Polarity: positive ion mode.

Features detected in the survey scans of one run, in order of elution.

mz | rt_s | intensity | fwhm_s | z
835.661 | 488 | 9.4e3 | 21 | -
848.541 | 488 | 9.4e3 | 6 | 1
836.614 | 488 | 9.3e3 | 15 | 1
742.558 | 488 | 8.7e3 | 8 | 1
818.598 | 488 | 8.4e3 | 8 | 1
774.537 | 488 | 5.3e3 | 3 | -
780.834 | 488 | 4.8e3 | 2 | -
670.419 | 488 | 4.7e3 | 22 | -
158.153 | 488 | 4.5e3 | 84 | -
581.365 | 489 | 3.3e4 | 18 | 1
265.253 | 489 | 3.2e4 | 3 | 1
724.528 | 489 | 2.7e4 | 11 | -
850.553 | 489 | 2.5e4 | 4 | 1
625.390 | 489 | 2.4e4 | 16 | 1
814.572 | 489 | 2.3e4 | 3 | 1
794.591 | 489 | 2.1e4 | 3 | 1
792.576 | 489 | 2.1e4 | 8 | -
752.531 | 489 | 1.9e4 | 4 | -
790.566 | 489 | 1.7e4 | 3 | 1
380.208 | 489 | 1.7e4 | 4 | 1
789.560 | 489 | 1.6e4 | 2 | -
798.524 | 489 | 1.4e4 | 10 | 1
856.574 | 489 | 1.3e4 | 3 | 1
741.532 | 489 | 1.2e4 | 16 | -
854.565 | 489 | 1.1e4 | 4 | 1
876.567 | 489 | 1.1e4 | 4 | 1
753.582 | 489 | 1.0e4 | 4 | -
764.552 | 489 | 9.8e3 | 3 | 1
746.492 | 489 | 9.7e3 | 1 | 1
793.560 | 489 | 9.1e3 | 3 | -
740.537 | 489 | 7.7e3 | 7 | -
713.442 | 489 | 7.0e3 | 10 | -
772.506 | 489 | 6.0e3 | 4 | 1
898.550 | 489 | 5.6e3 | 7 | -
771.503 | 489 | 5.2e3 | 22 | -
599.500 | 489 | 5.0e3 | 25 | 1
283.261 | 489 | 4.8e3 | 4 | -
816.582 | 489 | 1.3e4 | 4 | 1
651.565 | 489 | 9.2e3 | 4 | 1
378.208 | 489 | 6.5e3 | 4 | 1
349.182 | 489 | 5.3e3 | 23 | -
166.101 | 489 | 6.0e3 | 2 | -
512.502 | 490 | 3.4e4 | 4 | 1
788.604 | 491 | 2.0e4 | 15 | -
719.631 | 491 | 6.2e3 | 4 | 1
512.506 | 491 | 3.5e4 | 3 | 1
461.264 | 491 | 5.3e3 | 15 | -
194.153 | 491 | 1.9e4 | 108 | -
220.023 | 491 | 5.6e3 | 35 | -
383.202 | 491 | 1.2e4 | 24 | -
218.148 | 491 | 4.4e3 | 3 | -
354.284 | 492 | 8.6e3 | 51 | -
310.309 | 493 | 2.9e4 | 12 | 1
234.040 | 493 | 1.9e4 | 14 | -
444.330 | 493 | 1.8e4 | 24 | -
494.564 | 493 | 1.1e4 | 4 | 1
621.445 | 493 | 9.4e3 | 3 | -
236.070 | 493 | 7.3e3 | 14 | -
351.286 | 493 | 5.5e3 | 3 | 1
284.294 | 493 | 3.5e4 | 4 | 1
789.627 | 493 | 6.1e3 | 15 | -
473.299 | 493 | 2.2e4 | 3 | 1
451.316 | 493 | 1.5e4 | 3 | 1
709.494 | 494 | 4.4e3 | 15 | -
445.335 | 494 | 4.9e3 | 69 | -
280.095 | 494 | 4.8e3 | 3 | -
165.111 | 494 | 4.4e3 | 18 | -
471.331 | 495 | 4.7e3 | 13 | -
741.538 | 495 | 4.6e3 | 8 | -
261.127 | 496 | 8.5e3 | 4 | -
280.098 | 496 | 4.5e3 | 2 | -
428.333 | 496 | 8.2e3 | 20 | -
136.021 | 496 | 6.9e3 | 171 | -
472.360 | 496 | 7.2e3 | 20 | -
516.385 | 496 | 5.4e3 | 23 | -
610.572 | 496 | 5.0e3 | 4 | 1
247.163 | 497 | 4.9e3 | 7 | -
220.026 | 497 | 5.0e3 | 2 | -
125.082 | 497 | 2.2e4 | 35 | -
217.104 | 497 | 9.9e3 | 33 | -
425.213 | 497 | 9.0e3 | 62 | -
834.590 | 497 | 6.4e3 | 3 | -
236.070 | 497 | 7.3e3 | 9 | -
568.426 | 498 | 1.4e4 | 3 | 1
336.326 | 498 | 4.8e3 | 3 | -
359.240 | 498 | 8.6e3 | 51 | -
406.268 | 498 | 7.6e3 | 2 | -
706.591 | 499 | 6.0e3 | 10 | -
166.104 | 500 | 8.0e3 | 20 | -
149.081 | 500 | 6.2e3 | 51 | -
357.137 | 501 | 8.8e3 | 59 | -
125.085 | 501 | 2.4e4 | 9 | -
261.130 | 501 | 9.5e3 | 13 | -
406.262 | 502 | 6.7e3 | 6 | -
341.304 | 502 | 6.5e3 | 3 | 1
312.089 | 502 | 6.2e3 | 4 | 1
685.434 | 503 | 1.2e4 | 11 | 1
633.150 | 503 | 9.1e3 | 3 | 1
371.101 | 503 | 6.0e3 | 3 | 1
355.068 | 503 | 5.7e3 | 3 | 1
708.504 | 503 | 2.2e4 | 15 | 1
663.453 | 504 | 2.4e4 | 14 | -
220.023 | 504 | 5.5e3 | 6 | -
522.595 | 505 | 1.5e4 | 4 | 1
607.251 | 505 | 6.4e3 | 3 | 1
299.139 | 505 | 2.5e4 | 3 | 1
585.268 | 505 | 1.1e4 | 3 | 1
584.260 | 505 | 1.1e4 | 3 | -
247.167 | 507 | 5.6e3 | 10 | -
776.582 | 507 | 5.4e3 | 3 | -
248.055 | 508 | 5.0e3 | 7 | -
732.555 | 508 | 2.4e4 | 9 | 1
125.082 | 508 | 2.3e4 | 7 | -
567.380 | 508 | 6.1e3 | 3 | -
737.514 | 508 | 5.8e3 | 3 | 1
247.163 | 508 | 4.7e3 | 3 | -
688.533 | 509 | 2.2e4 | 4 | 1
693.489 | 509 | 1.0e4 | 4 | 1
644.507 | 510 | 2.3e4 | 4 | 1
649.464 | 510 | 1.8e4 | 4 | 1
261.127 | 510 | 8.2e3 | 3 | -
406.264 | 510 | 5.4e3 | 16 | 1
209.201 | 510 | 2.7e4 | 3 | -
284.293 | 510 | 2.3e4 | 2 | -
332.331 | 510 | 1.9e4 | 2 | -
132.053 | 510 | 6.4e3 | 1 | -
236.070 | 511 | 7.8e3 | 9 | -
427.304 | 511 | 7.7e3 | 69 | -
726.550 | 511 | 5.9e3 | 4 | -
428.335 | 511 | 4.9e3 | 10 | -
471.332 | 511 | 4.8e3 | 10 | -
561.413 | 511 | 3.5e4 | 3 | 1
605.439 | 511 | 2.9e4 | 4 | 1
600.483 | 511 | 2.5e4 | 4 | 1
556.454 | 511 | 2.1e4 | 4 | 1
229.140 | 511 | 1.0e4 | 49 | -
406.264 | 511 | 5.4e3 | 16 | -
517.386 | 511 | 2.5e4 | 4 | 1
473.362 | 511 | 9.2e3 | 5 | 1
512.429 | 511 | 7.8e3 | 4 | 1
584.490 | 511 | 6.0e3 | 4 | 1
540.460 | 511 | 5.5e3 | 4 | 1
621.435 | 511 | 5.3e3 | 14 | -
450.289 | 512 | 6.3e3 | 17 | -
473.358 | 512 | 9.4e3 | 5 | 1
428.328 | 512 | 4.5e3 | 3 | -
194.153 | 513 | 1.4e4 | 106 | -
359.239 | 513 | 8.0e3 | 10 | -
166.102 | 513 | 7.1e3 | 3 | -
383.203 | 513 | 4.6e3 | 11 | -
125.085 | 513 | 2.3e4 | 36 | -
220.026 | 515 | 5.9e3 | 4 | -
413.474 | 515 | 1.6e4 | 3 | 1
149.023 | 515 | 1.5e4 | 3 | -
429.239 | 515 | 6.4e3 | 4 | -
166.106 | 516 | 7.3e3 | 7 | -
762.584 | 516 | 5.3e3 | 3 | -
393.295 | 516 | 5.2e3 | 4 | 1
236.073 | 517 | 6.2e3 | 5 | -
550.628 | 518 | 9.9e3 | 5 | 1
401.338 | 519 | 6.6e3 | 3 | -
248.055 | 519 | 4.9e3 | 18 | -
261.130 | 519 | 8.3e3 | 11 | -
754.535 | 519 | 6.1e3 | 23 | 1
234.040 | 520 | 2.4e4 | 122 | 1
459.300 | 520 | 8.2e3 | 3 | 1
217.104 | 520 | 8.4e3 | 21 | -
220.023 | 521 | 7.1e3 | 15 | -
359.241 | 522 | 6.0e3 | 19 | -
149.082 | 523 | 5.5e3 | 50 | -
166.103 | 524 | 7.3e3 | 21 | -
220.023 | 527 | 6.4e3 | 18 | -
312.324 | 530 | 1.2e4 | 4 | 1
312.327 | 530 | 1.2e4 | 4 | 1
261.130 | 530 | 7.3e3 | 4 | -
217.107 | 530 | 7.2e3 | 3 | -
236.070 | 530 | 4.6e3 | 13 | -
520.509 | 531 | 2.7e4 | 7 | 1
521.508 | 531 | 9.3e3 | 8 | -
441.296 | 531 | 5.5e3 | 6 | 1
560.500 | 532 | 1.3e4 | 6 | 1
405.265 | 534 | 7.2e3 | 2 | -
332.329 | 540 | 1.7e4 | 2 | -
312.325 | 540 | 9.5e3 | 2 | -
167.992 | 540 | 6.8e3 | 2 | -
310.306 | 540 | 6.1e3 | 3 | -
732.557 | 541 | 4.6e3 | 5 | -
166.105 | 542 | 6.3e3 | 3 | -
166.103 | 545 | 6.2e3 | 4 | -
166.106 | 547 | 5.7e3 | 2 | -
806.563 | 549 | 7.5e3 | 34 | 1
761.585 | 549 | 7.0e3 | 25 | -
785.587 | 554 | 6.2e3 | 17 | -
217.104 | 555 | 7.3e3 | 18 | -
217.107 | 559 | 7.5e3 | 3 | -
261.130 | 559 | 6.7e3 | 3 | -
166.104 | 564 | 7.2e3 | 15 | -
166.102 | 568 | 6.9e3 | 5 | -
236.070 | 570 | 4.7e3 | 2 | -
209.199 | 570 | 2.3e4 | 2 | -
